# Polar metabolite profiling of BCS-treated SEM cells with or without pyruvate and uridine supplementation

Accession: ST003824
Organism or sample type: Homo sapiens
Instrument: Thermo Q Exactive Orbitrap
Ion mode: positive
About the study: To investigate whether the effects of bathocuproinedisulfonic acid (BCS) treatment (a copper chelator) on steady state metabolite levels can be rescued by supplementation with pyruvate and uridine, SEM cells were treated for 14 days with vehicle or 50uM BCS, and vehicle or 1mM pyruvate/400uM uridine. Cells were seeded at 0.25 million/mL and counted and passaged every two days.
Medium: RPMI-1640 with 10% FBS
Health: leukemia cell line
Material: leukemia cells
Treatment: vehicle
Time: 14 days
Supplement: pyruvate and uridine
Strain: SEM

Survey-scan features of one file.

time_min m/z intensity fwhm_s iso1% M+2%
3.45 255.097 8.7e4 13 - -
3.45 283.189 5.7e4 28 - -
3.45 548.010 4.6e4 13 - -
3.45 394.350 4.4e4 34 - -
3.45 308.278 4.0e4 13 - -
3.48 241.059 4.5e5 84 - -
3.48 136.061 2.3e5 19 - -
3.48 187.107 9.6e4 18 - -
3.48 310.109 8.6e4 84 - -
3.48 186.076 7.5e4 76 - -
3.48 203.062 7.2e4 79 - -
3.48 276.194 6.7e4 87 - -
3.48 272.060 6.0e4 7 - -
3.48 87.044 5.9e4 27 - -
3.48 174.112 5.4e4 50 - -
3.48 400.252 4.8e4 21 - -
3.50 271.044 6.6e4 19 - -
3.50 537.165 6.6e4 91 - -
3.50 158.190 5.8e4 12 - -
3.50 281.139 5.3e4 13 - -
3.50 388.252 4.8e4 38 - -
3.50 219.174 4.7e4 43 - -
3.50 144.101 4.5e4 10 - -
3.53 529.014 5.0e5 12 16 -
3.53 123.099 8.4e4 28 - -
3.53 84.044 7.6e4 46 - -
3.53 97.101 5.3e4 9 - -
3.53 271.318 5.0e4 25 - -
3.53 310.221 4.0e4 22 - -
3.53 227.127 3.8e4 16 - -
3.55 290.086 3.2e5 15 - -
3.55 169.060 2.3e5 13 - -
3.55 100.063 1.7e5 12 - -
3.55 201.087 1.4e5 18 - -
3.55 347.143 1.2e5 16 - -
3.55 209.101 1.2e5 54 - -
3.55 121.039 1.0e5 21 - -
3.55 194.084 9.5e4 56 - -
3.55 907.884 8.8e4 27 - -
3.55 422.975 8.0e4 59 - -
3.55 182.092 7.9e4 12 - -
3.55 393.063 7.4e4 12 - -
3.55 125.107 6.9e4 16 - -
3.55 159.149 6.4e4 87 - -
3.55 454.923 6.3e4 12 - -
3.55 186.089 4.7e4 15 - -
3.55 251.200 4.1e4 13 - -
3.58 523.954 2.1e5 28 - -
3.58 139.050 1.9e5 21 - -
3.58 102.068 1.8e5 16 - -
3.58 164.143 8.1e4 93 - -
3.58 233.174 5.1e4 65 - -
3.58 448.231 5.0e4 60 - -
3.58 247.226 4.2e4 31 - -
3.60 315.087 1.1e5 12 - -
3.60 134.060 1.0e5 12 - -
3.60 116.070 7.6e4 104 - -
3.60 252.996 7.1e4 128 - -
3.60 112.039 6.2e4 21 - -
3.60 214.071 6.1e4 43 - -
3.60 365.205 5.6e4 110 - -
3.60 368.423 5.5e4 90 - -
3.60 158.081 5.1e4 90 - -
3.60 272.185 4.3e4 25 - -
3.60 258.169 4.2e4 12 - -
3.60 85.028 3.8e4 10 - -
3.63 152.070 4.0e5 13 - -
3.63 302.049 2.7e5 13 - -
3.63 270.315 2.2e5 31 - -
3.63 383.215 7.7e4 67 - -
3.63 384.293 6.2e4 10 - -
3.63 253.179 4.9e4 26 - -
3.63 71.085 3.9e4 43 - -
3.65 381.018 2.2e5 24 20 -
3.65 207.017 8.1e4 94 - -
3.65 450.965 7.4e4 29 - -
3.65 193.001 7.1e4 106 - -
3.65 366.073 6.6e4 21 - -
3.65 139.988 6.5e4 68 - -
3.65 181.122 6.5e4 65 - -
3.65 748.610 5.5e4 19 - -
3.65 123.091 4.4e4 18 - -
3.68 131.034 1.9e5 10 - -
3.68 359.107 1.8e5 19 - -
3.68 235.007 1.4e5 10 - -
3.68 146.117 1.3e5 19 - -
3.68 270.102 8.0e4 76 - -
3.68 242.283 5.7e4 23 - -
3.68 165.065 4.6e4 21 - -
3.68 159.112 4.3e4 12 - -
3.68 107.070 4.0e4 16 - -
3.70 113.071 5.2e5 16 - -
3.70 239.065 1.3e5 56 - -
3.70 269.046 1.1e5 6 - -
3.70 377.143 1.0e5 18 - -
3.70 219.056 6.8e4 78 - -
3.70 279.179 6.4e4 50 - -
3.70 481.940 5.9e4 50 - -
3.70 442.910 5.8e4 47 - -
3.70 175.144 5.0e4 21 - -
3.70 212.149 4.8e4 76 - -
3.70 538.163 4.4e4 25 - -
3.70 211.096 4.3e4 60 - -
3.70 204.123 3.6e4 16 - -
3.72 487.003 2.0e5 46 - -
3.72 446.002 1.8e5 16 - -
3.72 168.065 1.7e5 16 - -
3.72 203.102 9.8e4 18 - -
3.72 195.138 4.7e4 19 - -
3.72 760.211 4.2e4 54 - -
3.72 192.123 3.8e4 12 - -
3.75 111.055 3.1e5 16 - -
3.75 385.047 1.2e5 28 - -
3.75 95.060 8.4e4 15 - -
3.75 150.054 7.7e4 19 - -
3.75 312.113 7.3e4 125 - -
3.75 294.115 4.4e4 78 - -
3.75 462.144 4.1e4 9 - -
3.77 272.112 7.2e4 25 - -
3.77 230.174 6.0e4 19 - -
3.77 109.076 5.1e4 28 - -
3.80 195.076 1.5e5 34 - -
3.80 446.035 7.7e4 21 - -
3.80 294.053 5.6e4 41 - -
3.80 221.138 5.2e4 29 - -
3.80 139.111 5.0e4 16 - -
3.80 214.099 4.7e4 26 - -
3.80 179.063 4.6e4 19 - -
3.80 133.101 4.5e4 12 - -
3.80 421.320 4.3e4 37 - -
3.82 214.090 2.0e5 69 - -
3.82 171.076 8.7e4 43 - -
3.82 229.081 8.2e4 23 - -
3.82 293.174 6.2e4 65 - -
3.82 343.294 4.3e4 26 - -
3.82 202.143 4.0e4 13 - -
3.82 165.091 3.9e4 15 - -
3.85 446.008 5.2e5 70 19 -
3.85 213.086 3.6e5 50 - -
3.85 143.081 1.2e5 18 - -
3.85 509.921 8.7e4 25 - -
3.85 445.731 8.5e4 10 - -
3.85 235.169 5.6e4 19 - -
3.85 157.072 3.8e4 12 - -
3.87 181.016 5.0e4 16 - -
3.90 199.026 2.4e5 19 - -
3.90 226.074 1.3e5 22 - -
3.90 445.925 1.0e5 22 - -
3.90 172.169 4.7e4 21 - -
3.90 133.086 4.2e4 64 - -
3.92 171.101 5.1e4 10 - -
3.92 212.954 3.6e4 13 - -
3.94 331.146 1.0e5 21 - -
3.94 271.063 7.1e4 35 - -
3.94 276.070 6.1e4 37 - -
3.94 228.122 5.1e4 45 - -
3.94 285.205 4.3e4 59 - -
3.94 384.292 4.2e4 19 - -
3.97 200.091 4.9e4 9 - -
3.97 533.442 3.8e4 15 - -
3.99 175.082 3.8e5 13 - -
3.99 201.023 9.4e4 16 - -
3.99 103.050 9.3e4 12 - -
3.99 297.241 5.4e4 44 - -
3.99 685.195 4.6e4 81 - -
3.99 185.164 4.0e4 31 - -
3.99 184.112 3.6e4 22 - -
3.99 796.614 3.6e4 10 - -
4.02 474.007 4.3e5 47 19 -
4.02 230.065 4.2e5 13 11 -
4.02 449.967 4.1e5 65 18 -
4.02 338.340 3.3e5 105 - -
4.02 428.949 2.3e5 44 - -
4.02 150.112 2.3e5 13 - -
4.02 111.493 1.4e5 67 - -
4.02 446.226 1.2e5 62 - -
4.02 492.984 7.9e4 35 - -
4.02 115.050 7.4e4 18 - -
4.02 140.107 7.2e4 16 - -
4.02 191.067 6.3e4 26 - -
4.02 197.128 6.2e4 31 - -
4.02 154.049 5.7e4 32 - -
4.02 258.073 5.6e4 54 - -
4.02 722.502 5.6e4 37 - -
4.02 90.547 4.9e4 7 - -
4.02 252.188 4.7e4 10 - -
4.02 211.071 4.4e4 7 - -
4.02 144.065 3.9e4 22 - -
4.04 232.081 1.9e5 15 - -
4.04 151.086 7.1e4 63 - -
4.04 215.066 7.0e4 37 - -
4.04 247.087 5.7e4 44 - -
4.04 245.193 5.2e4 7 - -
4.04 212.055 4.8e4 16 - -
4.04 283.078 4.8e4 51 - -
4.04 243.060 4.4e4 28 - -
4.04 400.253 4.2e4 54 - -
4.04 175.148 3.9e4 13 - -
4.04 294.205 3.8e4 28 - -
4.07 155.045 1.1e5 29 - -
